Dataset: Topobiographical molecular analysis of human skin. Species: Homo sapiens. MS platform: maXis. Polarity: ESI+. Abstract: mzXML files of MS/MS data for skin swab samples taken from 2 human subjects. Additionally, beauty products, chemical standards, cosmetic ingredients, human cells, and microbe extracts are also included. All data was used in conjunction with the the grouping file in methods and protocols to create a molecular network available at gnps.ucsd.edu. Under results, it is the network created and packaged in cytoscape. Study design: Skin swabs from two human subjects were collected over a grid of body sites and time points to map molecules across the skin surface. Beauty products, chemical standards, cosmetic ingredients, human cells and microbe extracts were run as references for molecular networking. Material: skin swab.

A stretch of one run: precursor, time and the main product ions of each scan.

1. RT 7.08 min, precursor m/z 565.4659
| m/z | rel. int. |
|---|---|
| 556.894 | 999 |
| 557.400 | 464 |
| 557.907 | 245 |
| 559.376 | 219 |
| 133.084 | 184 |
| 377.220 | 163 |
| 333.191 | 127 |
| 124.080 | 121 |
| 559.878 | 121 |
| 337.100 | 100 |
| 459.284 | 95 |
| 545.374 | 95 |
| 177.112 | 92 |
| 516.850 | 92 |
| 556.995 | 84 |
| 131.074 | 82 |
| 300.286 | 82 |
| 394.073 | 74 |
| 452.300 | 74 |
| 558.399 | 74 |
| 140.016 | 71 |
| 166.079 | 71 |
| 276.150 | 71 |
| 287.141 | 71 |
| 352.252 | 71 |
| 537.839 | 71 |

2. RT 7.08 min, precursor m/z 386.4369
| m/z | rel. int. |
|---|---|
| 368.389 | 999 |
| 369.396 | 178 |
| 350.378 | 136 |
| 338.374 | 100 |
| 126.068 | 78 |
| 339.379 | 78 |
| 371.140 | 72 |
| 219.058 | 69 |
| 248.007 | 69 |
| 343.185 | 69 |
| 384.259 | 69 |
| 96.088 | 66 |
| 308.700 | 66 |
| 324.361 | 66 |
| 95.081 | 63 |
| 188.098 | 63 |
| 197.054 | 63 |
| 221.085 | 63 |
| 341.121 | 60 |
| 366.343 | 60 |
| 368.262 | 60 |
| 215.057 | 57 |
| 285.173 | 57 |
| 315.108 | 57 |
| 325.334 | 57 |
| 366.391 | 57 |
| 370.395 | 48 |

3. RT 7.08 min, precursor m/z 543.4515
| m/z | rel. int. |
|---|---|
| 534.888 | 999 |
| 535.383 | 993 |
| 133.086 | 622 |
| 537.360 | 582 |
| 537.863 | 474 |
| 177.114 | 268 |
| 143.108 | 257 |
| 538.361 | 251 |
| 536.398 | 228 |
| 375.199 | 206 |
| 337.108 | 188 |
| 279.234 | 183 |
| 395.736 | 183 |
| 540.440 | 183 |
| 122.066 | 177 |
| 533.205 | 177 |
| 221.136 | 171 |
| 207.099 | 166 |
| 102.066 | 160 |
| 184.116 | 160 |
| 407.350 | 154 |
| 414.265 | 154 |
| 436.772 | 154 |
| 498.318 | 154 |
| 541.446 | 154 |
| 210.120 | 148 |
| 362.265 | 148 |
| 196.084 | 143 |
| 361.921 | 143 |
| 510.132 | 143 |

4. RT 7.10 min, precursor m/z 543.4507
| m/z | rel. int. |
|---|---|
| 534.884 | 999 |
| 535.385 | 662 |
| 537.362 | 446 |
| 535.889 | 255 |
| 337.107 | 245 |
| 133.086 | 240 |
| 177.114 | 225 |
| 436.772 | 204 |
| 537.860 | 179 |
| 538.364 | 170 |
| 536.389 | 167 |
| 117.090 | 138 |
| 541.407 | 138 |
| 221.139 | 133 |
| 243.150 | 126 |
| 102.069 | 116 |
| 144.074 | 109 |
| 274.177 | 107 |
| 241.247 | 102 |
| 538.861 | 102 |
| 439.253 | 95 |
| 526.381 | 95 |
| 303.191 | 92 |
| 428.259 | 87 |
| 386.409 | 82 |
| 457.306 | 82 |
| 527.380 | 82 |
| 540.893 | 78 |
| 333.183 | 75 |
| 525.397 | 75 |
| 494.849 | 73 |
| 254.037 | 70 |
| 377.223 | 70 |

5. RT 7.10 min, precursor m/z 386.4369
| m/z | rel. int. |
|---|---|
| 368.388 | 999 |
| 369.393 | 209 |
| 350.381 | 140 |
| 338.375 | 80 |
| 305.286 | 64 |
| 370.385 | 56 |
| 325.366 | 54 |
| 91.055 | 52 |
| 364.220 | 52 |
| 137.133 | 50 |
| 231.027 | 50 |
| 273.174 | 46 |
| 118.945 | 42 |
| 339.383 | 42 |
| 384.309 | 42 |
| 283.028 | 40 |
| 305.157 | 40 |
| 217.158 | 38 |
| 242.041 | 38 |
| 340.376 | 38 |
| 366.332 | 38 |
| 367.325 | 36 |

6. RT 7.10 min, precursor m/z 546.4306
| m/z | rel. int. |
|---|---|
| 543.397 | 999 |
| 543.898 | 863 |
| 544.400 | 492 |
| 535.389 | 350 |
| 534.887 | 309 |
| 337.101 | 223 |
| 537.860 | 217 |
| 133.087 | 202 |
| 537.361 | 198 |
| 535.896 | 156 |
| 544.897 | 119 |
| 339.742 | 106 |
| 527.357 | 102 |
| 177.116 | 81 |
| 285.281 | 79 |
| 333.193 | 71 |
| 338.104 | 69 |
| 536.393 | 67 |
| 509.330 | 63 |
| 232.132 | 61 |
| 531.077 | 60 |
| 117.092 | 58 |
| 146.092 | 58 |
| 375.189 | 58 |
| 107.072 | 52 |
| 262.128 | 52 |
| 275.182 | 52 |
| 189.043 | 50 |
| 194.084 | 50 |
| 350.770 | 50 |

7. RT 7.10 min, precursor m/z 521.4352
| m/z | rel. int. |
|---|---|
| 512.871 | 999 |
| 513.371 | 936 |
| 515.352 | 514 |
| 133.084 | 379 |
| 513.876 | 280 |
| 515.853 | 228 |
| 177.113 | 168 |
| 221.152 | 151 |
| 337.108 | 140 |
| 227.160 | 134 |
| 146.094 | 128 |
| 333.188 | 123 |
| 117.095 | 111 |
| 514.373 | 111 |
| 377.212 | 108 |
| 143.104 | 103 |
| 415.262 | 103 |
| 285.275 | 97 |
| 175.097 | 94 |
| 197.227 | 94 |
| 472.820 | 88 |
| 519.328 | 88 |
| 288.892 | 86 |
| 365.151 | 86 |
| 416.303 | 86 |
| 347.701 | 83 |
| 188.107 | 77 |
| 516.345 | 77 |
| 503.695 | 74 |

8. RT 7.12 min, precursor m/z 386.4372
| m/z | rel. int. |
|---|---|
| 368.388 | 999 |
| 369.390 | 364 |
| 107.070 | 120 |
| 350.377 | 111 |
| 146.109 | 91 |
| 188.008 | 88 |
| 338.393 | 85 |
| 121.908 | 81 |
| 226.085 | 78 |
| 184.006 | 75 |
| 219.167 | 75 |
| 260.113 | 75 |
| 307.112 | 75 |
| 347.288 | 75 |
| 95.089 | 72 |
| 100.078 | 68 |
| 108.076 | 68 |
| 266.160 | 68 |
| 297.149 | 68 |
| 355.084 | 68 |
| 368.292 | 68 |
| 260.164 | 65 |
| 384.290 | 65 |
| 301.221 | 62 |
| 311.297 | 62 |
| 367.331 | 62 |

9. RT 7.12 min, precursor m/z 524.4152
| m/z | rel. int. |
|---|---|
| 521.883 | 999 |
| 521.387 | 798 |
| 513.372 | 630 |
| 512.870 | 386 |
| 515.350 | 237 |
| 133.086 | 208 |
| 522.390 | 208 |
| 177.112 | 202 |
| 513.885 | 189 |
| 515.849 | 143 |
| 516.860 | 124 |
| 417.243 | 109 |
| 522.890 | 107 |
| 516.358 | 97 |
| 221.141 | 88 |
| 375.198 | 88 |
| 289.159 | 76 |
| 153.127 | 67 |
| 283.256 | 63 |
| 155.104 | 59 |
| 334.192 | 59 |
| 504.342 | 59 |
| 199.129 | 57 |

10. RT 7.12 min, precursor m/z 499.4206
| m/z | rel. int. |
|---|---|
| 490.856 | 999 |
| 493.336 | 489 |
| 491.358 | 420 |
| 493.836 | 333 |
| 491.858 | 301 |
| 133.086 | 195 |
| 395.721 | 140 |
| 392.748 | 130 |
| 285.278 | 122 |
| 492.360 | 120 |
| 384.736 | 97 |
| 482.337 | 97 |
| 254.138 | 91 |
| 349.771 | 91 |
| 421.199 | 89 |
| 494.338 | 85 |
| 261.105 | 77 |
| 473.303 | 77 |
| 177.117 | 75 |
| 384.234 | 75 |
| 265.165 | 71 |
| 333.186 | 59 |
| 102.072 | 57 |
| 144.075 | 57 |
| 295.688 | 57 |
| 305.744 | 57 |
| 327.755 | 55 |
| 451.193 | 55 |
| 375.242 | 53 |

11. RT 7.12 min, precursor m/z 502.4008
| m/z | rel. int. |
|---|---|
| 490.859 | 999 |
| 499.373 | 767 |
| 493.335 | 747 |
| 491.359 | 613 |
| 499.873 | 596 |
| 493.838 | 568 |
| 500.370 | 358 |
| 133.085 | 232 |
| 491.858 | 204 |
| 221.139 | 177 |
| 494.347 | 158 |
| 395.224 | 132 |
| 500.880 | 127 |
| 392.748 | 119 |
| 395.732 | 117 |
| 406.251 | 117 |
| 492.359 | 109 |
| 177.113 | 105 |
| 243.154 | 101 |
| 327.758 | 101 |
| 331.184 | 90 |
| 421.195 | 90 |
| 483.339 | 90 |
| 492.857 | 88 |
| 197.227 | 84 |
| 491.416 | 80 |
| 494.839 | 80 |
| 285.277 | 78 |
| 254.144 | 72 |

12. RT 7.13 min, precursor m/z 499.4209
| m/z | rel. int. |
|---|---|
| 490.857 | 999 |
| 491.360 | 594 |
| 493.332 | 516 |
| 493.838 | 186 |
| 133.086 | 151 |
| 491.862 | 129 |
| 392.749 | 104 |
| 177.111 | 67 |
| 261.111 | 63 |
| 393.252 | 54 |
| 285.278 | 53 |
| 395.221 | 53 |
| 494.339 | 53 |
| 102.067 | 52 |
| 497.358 | 51 |
| 199.127 | 50 |
| 482.360 | 50 |
| 469.338 | 49 |
| 483.385 | 43 |
| 287.172 | 40 |
| 297.228 | 40 |
| 226.157 | 39 |
| 334.187 | 36 |
| 421.192 | 35 |
| 478.358 | 35 |
| 492.357 | 34 |
| 393.307 | 33 |
| 494.831 | 33 |

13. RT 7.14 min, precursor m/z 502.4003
| m/z | rel. int. |
|---|---|
| 490.857 | 999 |
| 499.370 | 908 |
| 493.336 | 838 |
| 499.870 | 818 |
| 491.359 | 717 |
| 500.376 | 437 |
| 493.837 | 395 |
| 491.859 | 322 |
| 133.087 | 265 |
| 232.131 | 189 |
| 494.345 | 189 |
| 333.197 | 183 |
| 500.879 | 175 |
| 221.135 | 155 |
| 144.080 | 150 |
| 261.109 | 150 |
| 465.334 | 150 |
| 395.221 | 141 |
| 492.360 | 135 |
| 392.749 | 133 |
| 421.191 | 130 |
| 177.108 | 110 |
| 290.162 | 110 |
| 483.403 | 110 |
| 352.255 | 107 |
| 494.844 | 107 |
| 374.273 | 102 |
| 285.279 | 99 |
| 465.361 | 99 |
| 500.696 | 85 |

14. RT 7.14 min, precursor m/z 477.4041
| m/z | rel. int. |
|---|---|
| 468.845 | 999 |
| 469.347 | 621 |
| 471.320 | 549 |
| 471.825 | 207 |
| 469.843 | 140 |
| 177.110 | 97 |
| 377.211 | 97 |
| 133.086 | 92 |
| 472.326 | 88 |
| 362.225 | 83 |
| 375.208 | 81 |
| 373.209 | 61 |
| 243.149 | 55 |
| 460.328 | 52 |
| 443.298 | 48 |
| 441.325 | 45 |
| 475.313 | 44 |
| 470.830 | 43 |
| 210.112 | 39 |
| 207.136 | 37 |
| 328.256 | 37 |
| 329.296 | 36 |
| 469.084 | 36 |

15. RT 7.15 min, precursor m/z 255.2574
| m/z | rel. int. |
|---|---|
| 219.211 | 999 |
| 237.223 | 590 |
| 163.147 | 393 |
| 135.117 | 374 |
| 149.133 | 374 |
| 111.081 | 339 |
| 125.096 | 331 |
| 153.129 | 315 |
| 163.078 | 307 |
| 177.162 | 272 |
| 109.101 | 245 |
| 167.143 | 229 |
| 139.114 | 218 |
| 121.103 | 213 |
| 181.159 | 199 |
| 115.075 | 172 |
| 123.117 | 170 |
| 107.087 | 167 |
| 220.215 | 145 |
| 140.116 | 129 |
| 95.087 | 127 |
| 171.170 | 121 |
| 97.099 | 118 |
| 136.119 | 118 |
| 97.064 | 116 |
| 129.093 | 116 |
| 150.139 | 116 |
| 125.134 | 110 |
| 157.123 | 110 |
| 126.098 | 102 |
| 139.151 | 102 |
| 141.126 | 102 |
| 185.155 | 102 |
| 195.174 | 102 |
| 238.220 | 100 |
| 122.109 | 86 |

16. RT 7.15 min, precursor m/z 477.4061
| m/z | rel. int. |
|---|---|
| 468.846 | 999 |
| 469.346 | 654 |
| 471.324 | 518 |
| 469.846 | 236 |
| 471.824 | 169 |
| 370.734 | 124 |
| 470.349 | 110 |
| 362.218 | 98 |
| 221.141 | 87 |
| 362.729 | 67 |
| 446.825 | 67 |
| 460.831 | 63 |
| 350.268 | 60 |
| 461.356 | 60 |
| 177.109 | 58 |
| 327.758 | 57 |
| 475.340 | 55 |
| 102.065 | 49 |
| 437.231 | 49 |
| 133.087 | 47 |
| 468.951 | 46 |
| 315.161 | 44 |
| 363.193 | 43 |
| 373.206 | 43 |
| 472.324 | 41 |
| 103.039 | 40 |
| 276.158 | 40 |
| 382.223 | 40 |
| 475.292 | 40 |
| 146.097 | 38 |
| 166.091 | 38 |
| 469.950 | 38 |

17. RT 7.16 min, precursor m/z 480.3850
| m/z | rel. int. |
|---|---|
| 471.320 | 999 |
| 469.345 | 692 |
| 468.844 | 565 |
| 477.857 | 532 |
| 471.827 | 483 |
| 477.356 | 459 |
| 469.848 | 397 |
| 472.325 | 311 |
| 133.086 | 238 |
| 373.713 | 197 |
| 373.213 | 184 |
| 370.730 | 151 |
| 478.861 | 147 |
| 460.333 | 139 |
| 471.896 | 135 |
| 276.164 | 123 |
| 285.283 | 123 |
| 350.275 | 123 |
| 460.822 | 123 |
| 470.350 | 123 |
| 312.200 | 119 |
| 418.302 | 119 |
| 440.671 | 115 |
| 194.137 | 111 |
| 319.241 | 111 |
| 109.106 | 106 |
| 123.156 | 106 |
| 289.193 | 106 |
| 291.225 | 106 |
| 257.200 | 102 |
| 352.253 | 102 |

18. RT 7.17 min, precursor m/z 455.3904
| m/z | rel. int. |
|---|---|
| 446.832 | 999 |
| 449.308 | 956 |
| 447.331 | 654 |
| 449.809 | 356 |
| 340.213 | 242 |
| 325.290 | 203 |
| 351.197 | 203 |
| 133.085 | 186 |
| 447.837 | 175 |
| 438.320 | 170 |
| 241.249 | 127 |
| 144.078 | 117 |
| 276.152 | 117 |
| 348.721 | 114 |
| 421.350 | 114 |
| 450.301 | 114 |
| 102.067 | 112 |
| 141.116 | 99 |
| 438.810 | 95 |
| 254.145 | 93 |
| 298.172 | 93 |
| 177.109 | 91 |
| 440.353 | 91 |
| 221.137 | 88 |
| 285.283 | 88 |
| 105.067 | 86 |
| 453.318 | 86 |
| 243.178 | 84 |
| 439.352 | 84 |
| 117.089 | 82 |
| 245.222 | 82 |
| 395.336 | 80 |
| 427.292 | 73 |
| 177.161 | 71 |
| 219.135 | 71 |
| 233.074 | 69 |

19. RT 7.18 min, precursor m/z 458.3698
| m/z | rel. int. |
|---|---|
| 449.309 | 999 |
| 449.814 | 439 |
| 447.330 | 371 |
| 446.834 | 285 |
| 450.314 | 279 |
| 351.198 | 225 |
| 447.835 | 199 |
| 455.849 | 175 |
| 340.210 | 169 |
| 326.292 | 163 |
| 216.146 | 148 |
| 456.342 | 145 |
| 340.710 | 139 |
| 245.238 | 136 |
| 133.085 | 133 |
| 254.146 | 130 |
| 298.169 | 130 |
| 348.713 | 128 |
| 351.291 | 122 |
| 448.339 | 122 |
| 371.247 | 113 |
| 427.298 | 113 |
| 375.219 | 110 |
| 443.312 | 95 |
| 189.071 | 89 |
| 242.985 | 89 |
| 310.211 | 89 |
| 377.209 | 86 |
| 409.357 | 86 |
| 95.081 | 83 |
| 252.170 | 83 |
| 276.163 | 83 |
| 349.223 | 83 |
| 455.227 | 83 |

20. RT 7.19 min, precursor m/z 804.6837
| m/z | rel. int. |
|---|---|
| 787.578 | 999 |
| 788.581 | 846 |
| 133.084 | 740 |
| 311.183 | 605 |
| 329.305 | 490 |
| 789.583 | 471 |
| 591.356 | 432 |
| 293.177 | 404 |
| 309.187 | 365 |
| 329.200 | 355 |
| 330.201 | 355 |
| 547.401 | 346 |
| 548.407 | 346 |
| 563.381 | 346 |
| 265.165 | 336 |
| 108.087 | 308 |
| 234.771 | 259 |
| 415.261 | 259 |
| 553.275 | 259 |
| 723.400 | 259 |
| 330.318 | 250 |
| 519.316 | 250 |
| 462.326 | 240 |
| 184.077 | 231 |
| 337.254 | 231 |
| 432.325 | 231 |
| 467.316 | 231 |
| 469.230 | 231 |
| 487.306 | 231 |
| 221.138 | 221 |
| 222.144 | 221 |
| 285.280 | 221 |
| 358.246 | 221 |
| 655.523 | 221 |
| 790.576 | 221 |
| 115.071 | 211 |

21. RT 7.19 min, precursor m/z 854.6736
| m/z | rel. int. |
|---|---|
| 851.635 | 999 |
| 850.634 | 857 |
| 833.614 | 266 |
| 479.337 | 250 |
| 161.069 | 241 |
| 221.141 | 233 |
| 511.347 | 233 |
| 294.181 | 225 |
| 159.087 | 216 |
| 423.241 | 216 |
| 310.162 | 208 |
| 311.182 | 208 |
| 851.539 | 208 |
| 326.087 | 200 |
| 344.748 | 200 |
| 406.235 | 200 |
| 451.945 | 200 |
| 563.235 | 200 |
| 790.131 | 200 |
| 851.390 | 200 |
| 154.088 | 191 |
| 200.010 | 191 |
| 321.205 | 191 |
| 515.382 | 191 |
| 543.335 | 191 |
| 852.558 | 191 |
| 374.292 | 183 |
| 671.420 | 183 |
| 158.110 | 175 |
| 202.119 | 175 |
| 209.115 | 175 |
| 308.135 | 175 |
| 345.018 | 175 |
| 363.212 | 175 |
| 421.296 | 175 |
| 428.295 | 175 |

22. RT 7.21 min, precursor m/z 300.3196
| m/z | rel. int. |
|---|---|
| 282.279 | 999 |
| 247.236 | 292 |
| 135.120 | 176 |
| 217.195 | 176 |
| 111.120 | 168 |
| 219.211 | 165 |
| 283.282 | 146 |
| 149.130 | 127 |
| 253.221 | 123 |
| 169.116 | 120 |
| 97.044 | 101 |
| 105.035 | 101 |
| 113.096 | 101 |
| 164.081 | 101 |
| 248.246 | 101 |
| 97.098 | 94 |
| 153.131 | 94 |
| 171.069 | 94 |
| 265.159 | 94 |
| 100.072 | 90 |
| 128.111 | 90 |
| 131.095 | 90 |
| 139.111 | 90 |
| 239.228 | 90 |
| 98.100 | 86 |
| 178.123 | 86 |
| 196.218 | 86 |
| 281.178 | 86 |
| 185.154 | 82 |
| 249.258 | 82 |
| 283.162 | 82 |
| 97.063 | 79 |
| 181.155 | 79 |
| 207.214 | 79 |
| 109.102 | 75 |
| 111.080 | 75 |

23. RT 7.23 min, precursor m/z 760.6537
| m/z | rel. int. |
|---|---|
| 743.555 | 999 |
| 744.556 | 396 |
| 745.557 | 197 |
| 177.115 | 186 |
| 133.085 | 170 |
| 309.192 | 141 |
| 329.304 | 139 |
| 285.277 | 122 |
| 265.170 | 100 |
| 757.469 | 99 |
| 353.216 | 95 |
| 123.121 | 86 |
| 441.263 | 82 |
| 197.227 | 69 |
| 141.162 | 68 |
| 241.256 | 68 |
| 286.283 | 68 |
| 178.117 | 66 |
| 699.539 | 66 |
| 221.143 | 64 |
| 354.219 | 57 |
| 547.325 | 55 |
| 228.147 | 49 |
| 548.341 | 46 |
| 567.453 | 46 |
| 119.082 | 44 |
| 303.201 | 44 |
| 337.094 | 44 |
| 461.288 | 44 |
| 117.096 | 42 |
| 267.177 | 42 |
| 305.209 | 42 |
| 554.408 | 42 |
| 757.567 | 42 |
| 178.072 | 40 |
| 220.128 | 40 |

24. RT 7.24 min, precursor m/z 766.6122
| m/z | rel. int. |
|---|---|
| 762.586 | 999 |
| 449.303 | 773 |
| 763.583 | 525 |
| 337.099 | 494 |
| 745.570 | 453 |
| 764.591 | 361 |
| 530.857 | 319 |
| 250.261 | 268 |
| 297.204 | 258 |
| 309.252 | 258 |
| 376.210 | 258 |
| 427.333 | 258 |
| 491.246 | 258 |
| 127.074 | 247 |
| 157.097 | 247 |
| 411.308 | 247 |
| 197.082 | 237 |
| 241.256 | 237 |
| 262.256 | 237 |
| 525.314 | 237 |
| 764.378 | 237 |
| 227.130 | 227 |
| 329.309 | 227 |
| 363.151 | 227 |
| 724.250 | 227 |
| 177.161 | 216 |
| 325.122 | 216 |
| 113.096 | 206 |
| 274.170 | 206 |
| 277.218 | 206 |
| 369.224 | 206 |
| 392.164 | 206 |
| 421.345 | 206 |
| 423.364 | 206 |
| 426.294 | 206 |
| 500.313 | 206 |

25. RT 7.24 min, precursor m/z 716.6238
| m/z | rel. int. |
|---|---|
| 699.526 | 999 |
| 700.530 | 532 |
| 133.085 | 339 |
| 177.113 | 271 |
| 285.278 | 224 |
| 329.304 | 206 |
| 221.138 | 204 |
| 701.533 | 170 |
| 309.190 | 129 |
| 117.091 | 127 |
| 265.167 | 121 |
| 353.216 | 115 |
| 503.307 | 112 |
| 397.243 | 108 |
| 241.254 | 74 |
| 141.161 | 66 |
| 417.348 | 66 |
| 365.135 | 62 |
| 702.534 | 62 |
| 205.141 | 58 |
| 197.225 | 56 |
| 131.070 | 51 |
| 441.266 | 50 |
| 611.468 | 50 |
| 330.310 | 49 |
| 223.151 | 47 |
| 161.114 | 46 |
| 134.088 | 45 |
| 383.234 | 42 |
| 485.299 | 42 |
| 219.118 | 41 |
| 504.308 | 40 |

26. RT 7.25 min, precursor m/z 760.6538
| m/z | rel. int. |
|---|---|
| 743.548 | 999 |
| 744.556 | 256 |
| 285.275 | 234 |
| 177.112 | 189 |
| 337.108 | 162 |
| 221.142 | 157 |
| 329.304 | 148 |
| 117.098 | 139 |
| 365.138 | 130 |
| 567.428 | 130 |
| 209.117 | 126 |
| 547.331 | 126 |
| 159.119 | 117 |
| 179.090 | 117 |
| 193.127 | 117 |
| 265.091 | 117 |
| 449.297 | 117 |
| 135.091 | 112 |
| 263.149 | 112 |
| 716.432 | 112 |
| 758.479 | 112 |
| 133.085 | 108 |
| 417.225 | 108 |
| 450.315 | 108 |
| 271.117 | 103 |
| 347.189 | 103 |
| 373.311 | 103 |
| 411.365 | 103 |
| 445.243 | 103 |
| 697.433 | 103 |
| 445.295 | 99 |
| 205.140 | 95 |
| 243.094 | 95 |
| 265.172 | 95 |
| 293.168 | 95 |
| 309.192 | 95 |

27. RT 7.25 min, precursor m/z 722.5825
| m/z | rel. int. |
|---|---|
| 718.558 | 999 |
| 719.553 | 543 |
| 720.514 | 286 |
| 277.168 | 242 |
| 243.140 | 235 |
| 162.123 | 198 |
| 720.566 | 198 |
| 95.012 | 191 |
| 178.120 | 184 |
| 251.139 | 184 |
| 467.281 | 184 |
| 471.365 | 184 |
| 557.347 | 184 |
| 572.474 | 184 |
| 265.165 | 176 |
| 285.287 | 176 |
| 356.220 | 176 |
| 395.258 | 176 |
| 559.428 | 176 |
| 264.269 | 169 |
| 365.137 | 169 |
| 464.217 | 169 |
| 147.110 | 162 |
| 295.082 | 162 |
| 309.168 | 162 |
| 504.882 | 162 |
| 513.325 | 162 |
| 611.313 | 162 |
| 701.522 | 162 |
| 684.351 | 154 |
| 309.196 | 147 |
| 333.213 | 147 |
| 337.113 | 147 |
| 367.987 | 147 |
| 686.512 | 147 |

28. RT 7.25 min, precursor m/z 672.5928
| m/z | rel. int. |
|---|---|
| 655.497 | 999 |
| 656.505 | 328 |
| 285.282 | 214 |
| 221.139 | 209 |
| 133.085 | 200 |
| 459.283 | 177 |
| 177.113 | 121 |
| 265.167 | 95 |
| 329.301 | 88 |
| 163.075 | 86 |
| 657.515 | 84 |
| 429.238 | 81 |
| 309.192 | 70 |
| 418.354 | 63 |
| 219.121 | 60 |
| 353.214 | 58 |
| 282.928 | 56 |
| 461.375 | 54 |
| 330.304 | 53 |
| 659.515 | 53 |
| 117.096 | 51 |
| 131.068 | 47 |
| 195.122 | 47 |
| 266.179 | 47 |
| 567.447 | 47 |
| 237.141 | 46 |
| 321.180 | 46 |
| 164.173 | 44 |
| 460.284 | 44 |
| 257.187 | 42 |
| 395.237 | 42 |
| 461.285 | 42 |
| 125.134 | 40 |
| 194.087 | 40 |
| 239.197 | 40 |
| 279.168 | 40 |

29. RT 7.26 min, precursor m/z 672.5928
| m/z | rel. int. |
|---|---|
| 655.498 | 999 |
| 656.501 | 366 |
| 177.112 | 200 |
| 133.086 | 155 |
| 285.278 | 112 |
| 329.304 | 103 |
| 309.187 | 101 |
| 459.280 | 96 |
| 657.508 | 87 |
| 221.138 | 83 |
| 265.162 | 69 |
| 330.312 | 69 |
| 241.249 | 65 |
| 286.281 | 55 |
| 175.097 | 44 |
| 222.143 | 38 |
| 197.228 | 36 |
| 567.439 | 36 |
| 371.220 | 34 |
| 353.212 | 33 |
| 163.075 | 31 |

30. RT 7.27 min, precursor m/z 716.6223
| m/z | rel. int. |
|---|---|
| 699.526 | 999 |
| 700.529 | 838 |
| 133.086 | 527 |
| 221.136 | 433 |
| 329.307 | 410 |
| 285.279 | 316 |
| 177.112 | 294 |
| 365.138 | 277 |
| 330.303 | 205 |
| 265.165 | 200 |
| 503.312 | 189 |
| 707.874 | 155 |
| 117.090 | 150 |
| 655.497 | 150 |
| 197.232 | 144 |
| 337.108 | 144 |
| 241.259 | 139 |
| 477.345 | 139 |
| 713.456 | 139 |
| 125.127 | 133 |
| 443.275 | 133 |
| 485.278 | 133 |
| 108.085 | 128 |
| 141.161 | 128 |
| 161.117 | 128 |
| 257.244 | 128 |
| 287.279 | 128 |
| 613.901 | 128 |
| 86.929 | 122 |
| 579.398 | 122 |
| 713.962 | 122 |
| 227.118 | 117 |
| 253.134 | 117 |
| 348.157 | 117 |
| 397.244 | 117 |
| 461.381 | 117 |

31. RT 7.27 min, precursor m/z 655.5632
| m/z | rel. int. |
|---|---|
| 177.111 | 999 |
| 133.086 | 790 |
| 285.280 | 741 |
| 329.302 | 706 |
| 309.194 | 608 |
| 338.109 | 594 |
| 459.279 | 580 |
| 221.136 | 559 |
| 337.107 | 475 |
| 265.161 | 405 |
| 269.250 | 314 |
| 239.143 | 280 |
| 341.201 | 273 |
| 178.116 | 266 |
| 297.214 | 252 |
| 339.108 | 238 |
| 460.286 | 238 |
| 286.281 | 210 |
| 417.356 | 203 |
| 141.169 | 196 |
| 222.159 | 196 |
| 267.178 | 189 |
| 353.224 | 175 |
| 639.449 | 175 |
| 117.089 | 168 |
| 227.139 | 168 |
| 375.172 | 168 |
| 153.021 | 161 |
| 243.029 | 161 |
| 333.293 | 161 |
| 382.227 | 161 |
| 99.115 | 154 |
| 118.094 | 154 |
| 126.059 | 154 |
| 135.124 | 154 |
| 175.101 | 154 |

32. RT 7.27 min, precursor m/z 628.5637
| m/z | rel. int. |
|---|---|
| 611.471 | 999 |
| 612.477 | 644 |
| 285.281 | 210 |
| 415.262 | 189 |
| 133.086 | 183 |
| 221.140 | 176 |
| 329.314 | 155 |
| 613.472 | 141 |
| 327.199 | 134 |
| 243.153 | 127 |
| 416.259 | 120 |
| 371.222 | 107 |
| 392.668 | 107 |
| 207.124 | 93 |
| 154.123 | 90 |
| 195.208 | 90 |
| 194.090 | 86 |
| 172.022 | 83 |
| 178.112 | 83 |
| 181.102 | 83 |
| 233.026 | 83 |
| 311.189 | 83 |
| 435.357 | 83 |
| 467.328 | 83 |
| 557.389 | 83 |
| 159.114 | 79 |
| 219.120 | 79 |
| 251.152 | 79 |
| 283.154 | 79 |
| 301.155 | 79 |
| 309.172 | 79 |
| 356.329 | 79 |
| 460.280 | 79 |
| 135.094 | 76 |
| 198.231 | 76 |
| 223.067 | 76 |

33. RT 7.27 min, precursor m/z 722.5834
| m/z | rel. int. |
|---|---|
| 167.115 | 999 |
| 527.235 | 964 |
| 423.269 | 895 |
| 705.976 | 895 |
| 719.569 | 895 |
| 155.095 | 826 |
| 203.186 | 826 |
| 567.281 | 826 |
| 269.231 | 792 |
| 719.454 | 792 |
| 93.070 | 758 |
| 191.099 | 758 |
| 235.003 | 758 |
| 258.918 | 758 |
| 289.250 | 758 |
| 311.224 | 758 |
| 365.128 | 758 |
| 384.192 | 758 |
| 409.133 | 758 |
| 559.833 | 758 |
| 712.420 | 758 |
| 184.097 | 723 |
| 212.107 | 723 |
| 286.120 | 723 |
| 341.239 | 723 |
| 366.139 | 723 |
| 560.463 | 723 |
| 177.094 | 689 |
| 201.111 | 689 |
| 222.118 | 689 |
| 233.184 | 689 |
| 332.996 | 689 |
| 364.380 | 689 |
| 371.259 | 689 |
| 388.190 | 689 |
| 420.227 | 689 |

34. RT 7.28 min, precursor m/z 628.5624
| m/z | rel. int. |
|---|---|
| 611.473 | 999 |
| 612.476 | 357 |
| 133.086 | 197 |
| 177.112 | 168 |
| 415.255 | 134 |
| 285.278 | 123 |
| 265.163 | 91 |
| 329.305 | 91 |
| 221.138 | 79 |
| 613.477 | 70 |
| 309.190 | 52 |
| 371.224 | 41 |
| 286.282 | 37 |
| 197.226 | 35 |

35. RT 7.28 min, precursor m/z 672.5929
| m/z | rel. int. |
|---|---|
| 655.497 | 999 |
| 656.502 | 432 |
| 177.110 | 211 |
| 459.273 | 187 |
| 329.308 | 172 |
| 285.282 | 149 |
| 309.188 | 115 |
| 221.134 | 106 |
| 161.117 | 104 |
| 657.508 | 102 |
| 345.236 | 77 |
| 567.441 | 77 |
| 327.202 | 68 |
| 178.117 | 66 |
| 337.111 | 66 |
| 355.260 | 66 |
| 286.279 | 64 |
| 349.267 | 62 |
| 232.125 | 60 |
| 140.153 | 57 |
| 195.213 | 57 |
| 261.107 | 57 |
| 166.012 | 55 |
| 266.175 | 55 |
| 127.146 | 53 |
| 195.083 | 53 |
| 263.130 | 53 |
| 461.383 | 53 |
| 658.397 | 53 |
| 151.072 | 51 |
| 417.306 | 51 |
| 465.223 | 51 |
| 113.060 | 49 |
| 116.954 | 49 |
| 176.088 | 49 |
| 271.156 | 49 |

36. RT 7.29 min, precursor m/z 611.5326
| m/z | rel. int. |
|---|---|
| 177.111 | 999 |
| 133.084 | 910 |
| 329.304 | 645 |
| 221.139 | 580 |
| 415.258 | 532 |
| 285.282 | 483 |
| 241.255 | 387 |
| 117.090 | 379 |
| 269.251 | 330 |
| 265.167 | 314 |
| 197.225 | 298 |
| 309.185 | 274 |
| 523.421 | 234 |
| 168.065 | 217 |
| 223.151 | 217 |
| 178.116 | 201 |
| 327.200 | 201 |
| 391.334 | 201 |
| 406.251 | 201 |
| 141.122 | 193 |
| 247.150 | 193 |
| 371.223 | 193 |
| 479.328 | 193 |
| 483.385 | 193 |
| 193.130 | 185 |
| 259.101 | 185 |
| 560.313 | 185 |
| 175.093 | 177 |
| 301.231 | 177 |
| 337.092 | 177 |
| 93.055 | 169 |
| 189.089 | 169 |
| 199.159 | 169 |
| 459.342 | 169 |
| 560.510 | 169 |
| 97.097 | 161 |

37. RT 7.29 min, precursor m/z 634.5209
| m/z | rel. int. |
|---|---|
| 337.107 | 999 |
| 631.507 | 772 |
| 330.307 | 666 |
| 631.409 | 620 |
| 632.324 | 515 |
| 365.136 | 484 |
| 614.467 | 484 |
| 311.150 | 454 |
| 311.195 | 454 |
| 366.130 | 439 |
| 446.357 | 424 |
| 338.106 | 363 |
| 344.250 | 363 |
| 200.063 | 348 |
| 255.239 | 348 |
| 299.257 | 348 |
| 477.315 | 348 |
| 526.436 | 348 |
| 631.295 | 348 |
| 632.685 | 348 |
| 329.218 | 333 |
| 464.294 | 333 |
| 494.274 | 333 |
| 613.379 | 333 |
| 95.048 | 318 |
| 125.061 | 318 |
| 155.142 | 318 |
| 179.005 | 318 |
| 215.182 | 318 |
| 631.110 | 318 |
| 632.278 | 318 |
| 262.169 | 303 |
| 321.105 | 303 |
| 333.184 | 303 |
| 345.176 | 303 |
| 346.778 | 303 |

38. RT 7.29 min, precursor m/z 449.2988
| m/z | rel. int. |
|---|---|
| 369.296 | 999 |
| 370.299 | 217 |
| 133.088 | 93 |
| 239.148 | 72 |
| 185.132 | 68 |
| 371.308 | 68 |
| 449.294 | 63 |
| 143.111 | 61 |
| 432.366 | 61 |
| 317.219 | 59 |
| 143.087 | 54 |
| 431.325 | 54 |
| 121.101 | 52 |
| 169.088 | 52 |
| 272.169 | 52 |
| 105.069 | 50 |
| 161.137 | 50 |
| 259.200 | 50 |
| 319.248 | 50 |
| 346.278 | 50 |
| 369.789 | 50 |
| 415.316 | 50 |
| 167.113 | 48 |
| 219.061 | 48 |
| 225.100 | 48 |
| 203.180 | 45 |
| 236.135 | 45 |
| 303.260 | 45 |
| 397.298 | 45 |
| 404.341 | 45 |
| 127.113 | 43 |
| 169.124 | 43 |
| 287.245 | 43 |
| 416.206 | 43 |
| 387.327 | 41 |
| 435.375 | 39 |

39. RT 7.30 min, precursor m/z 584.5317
| m/z | rel. int. |
|---|---|
| 567.446 | 999 |
| 568.450 | 315 |
| 133.086 | 145 |
| 371.227 | 115 |
| 285.280 | 114 |
| 265.166 | 84 |
| 177.112 | 75 |
| 569.450 | 72 |
| 329.305 | 63 |
| 197.226 | 57 |
| 221.139 | 56 |
| 523.414 | 51 |
| 353.217 | 46 |
| 241.247 | 40 |
| 330.309 | 39 |
| 372.234 | 34 |

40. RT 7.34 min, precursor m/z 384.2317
| m/z | rel. int. |
|---|---|
| 272.066 | 999 |
| 205.078 | 594 |
| 253.096 | 550 |
| 273.072 | 536 |
| 252.095 | 492 |
| 271.124 | 420 |
| 204.075 | 347 |
| 303.160 | 347 |
| 341.198 | 347 |
| 356.183 | 347 |
| 256.044 | 333 |
| 189.092 | 319 |
| 336.189 | 319 |
| 368.394 | 319 |
| 121.965 | 304 |
| 274.078 | 304 |
| 147.119 | 290 |
| 156.982 | 290 |
| 232.080 | 290 |
| 301.141 | 290 |
| 163.142 | 275 |
| 250.081 | 275 |
| 337.163 | 275 |
| 300.153 | 232 |
